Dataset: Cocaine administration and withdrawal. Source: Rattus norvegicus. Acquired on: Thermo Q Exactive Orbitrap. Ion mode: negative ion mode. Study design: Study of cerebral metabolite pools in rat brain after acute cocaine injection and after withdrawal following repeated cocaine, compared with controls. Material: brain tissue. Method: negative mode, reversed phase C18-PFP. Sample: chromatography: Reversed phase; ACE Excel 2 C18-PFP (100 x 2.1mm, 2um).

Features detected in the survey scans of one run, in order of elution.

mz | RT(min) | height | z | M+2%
781.5 | 5.66 | 1.2e4 | - | -
881.9 | 5.66 | 1.1e4 | - | -
750.6 | 5.66 | 9.8e3 | - | -
902.8 | 5.66 | 9.3e3 | - | -
628.3 | 5.66 | 9.0e3 | - | -
220.3 | 5.66 | 8.3e3 | - | -
584.0 | 5.67 | 3.1e4 | - | -
219.2 | 5.67 | 2.9e4 | - | -
295.3 | 5.67 | 2.9e4 | - | -
392.6 | 5.67 | 2.8e4 | - | -
289.2 | 5.67 | 2.4e4 | - | -
682.0 | 5.67 | 1.7e4 | - | -
381.0 | 5.67 | 1.7e4 | - | -
854.2 | 5.67 | 1.6e4 | - | -
771.2 | 5.67 | 1.4e4 | - | -
657.2 | 5.67 | 1.3e4 | - | -
886.1 | 5.67 | 1.2e4 | - | -
271.2 | 5.67 | 1.1e4 | - | -
980.6 | 5.67 | 9.0e3 | - | -
896.4 | 5.67 | 9.0e3 | 1 | -
860.9 | 5.67 | 8.7e3 | - | -
394.1 | 5.67 | 8.6e3 | - | -
914.2 | 5.67 | 8.6e3 | - | -
759.0 | 5.67 | 1.7e4 | - | -
692.5 | 5.67 | 1.7e4 | - | -
324.3 | 5.67 | 1.3e4 | - | -
700.3 | 5.67 | 1.0e4 | - | -
749.0 | 5.67 | 9.4e3 | - | -
639.4 | 5.67 | 9.3e3 | - | -
474.3 | 5.67 | 8.8e3 | - | -
675.2 | 5.67 | 8.5e3 | - | -
828.2 | 5.67 | 8.1e3 | - | -
863.4 | 5.67 | 7.7e3 | - | -
944.0 | 5.67 | 7.0e3 | - | -
955.4 | 5.67 | 6.9e3 | - | -
638.0 | 5.68 | 3.0e4 | - | -
575.8 | 5.68 | 2.1e4 | 1 | -
847.3 | 5.68 | 1.6e4 | - | -
407.4 | 5.68 | 1.6e4 | - | -
619.4 | 5.68 | 1.0e4 | - | -
947.2 | 5.68 | 8.8e3 | - | -
732.8 | 5.68 | 8.6e3 | - | -
327.3 | 5.68 | 8.1e3 | - | -
683.8 | 5.68 | 7.4e3 | - | -
159.1 | 5.68 | 6.7e3 | - | -
604.1 | 5.69 | 2.1e4 | - | -
903.2 | 5.69 | 1.5e4 | - | -
513.2 | 5.69 | 1.3e4 | - | -
528.2 | 5.69 | 1.2e4 | - | -
558.0 | 5.69 | 9.9e3 | - | -
519.6 | 5.69 | 8.9e3 | - | -
641.4 | 5.69 | 8.3e3 | - | -
549.7 | 5.69 | 7.7e3 | - | -
834.3 | 5.70 | 3.8e4 | - | -
916.3 | 5.70 | 2.2e4 | - | -
883.8 | 5.70 | 1.6e4 | - | -
775.4 | 5.70 | 1.3e4 | - | -
845.3 | 5.70 | 1.3e4 | - | -
793.0 | 5.70 | 1.0e4 | - | -
811.3 | 5.70 | 8.7e3 | - | -
777.5 | 5.70 | 8.6e3 | - | -
398.5 | 5.70 | 1.7e4 | - | -
932.2 | 5.70 | 1.6e4 | - | -
669.3 | 5.70 | 1.3e4 | - | -
830.2 | 5.70 | 1.2e4 | - | -
797.8 | 5.70 | 1.2e4 | - | -
396.2 | 5.70 | 1.0e4 | - | -
676.2 | 5.70 | 8.3e3 | - | -
943.1 | 5.70 | 7.9e3 | - | -
747.6 | 5.70 | 7.1e3 | - | -
843.1 | 5.70 | 7.0e3 | - | -
381.3 | 5.70 | 6.9e3 | - | -
881.4 | 5.71 | 1.6e4 | 1 | -
844.2 | 5.71 | 1.3e4 | - | -
658.4 | 5.71 | 1.3e4 | - | -
751.2 | 5.71 | 1.3e4 | - | -
770.5 | 5.71 | 1.1e4 | - | -
748.6 | 5.71 | 1.1e4 | - | -
670.0 | 5.71 | 1.0e4 | - | -
840.0 | 5.71 | 8.9e3 | - | -
856.2 | 5.71 | 8.4e3 | - | -
927.5 | 5.71 | 7.9e3 | - | -
962.0 | 5.71 | 7.7e3 | - | -
621.0 | 5.71 | 6.7e3 | - | -
836.5 | 5.72 | 2.4e4 | - | -
915.9 | 5.72 | 2.0e4 | - | -
971.4 | 5.72 | 1.9e4 | - | -
892.5 | 5.72 | 1.8e4 | 1 | -
352.7 | 5.72 | 1.3e4 | - | -
700.9 | 5.72 | 1.2e4 | - | -
709.3 | 5.72 | 1.0e4 | - | -
564.5 | 5.72 | 9.8e3 | - | -
656.8 | 5.72 | 9.6e3 | - | -
964.2 | 5.72 | 9.5e3 | - | -
986.9 | 5.72 | 9.3e3 | - | -
903.6 | 5.72 | 8.5e3 | - | -
679.0 | 5.72 | 7.4e3 | - | -
245.3 | 5.72 | 7.1e3 | - | -
999.7 | 5.72 | 7.1e3 | - | -
598.0 | 5.73 | 1.3e4 | - | -
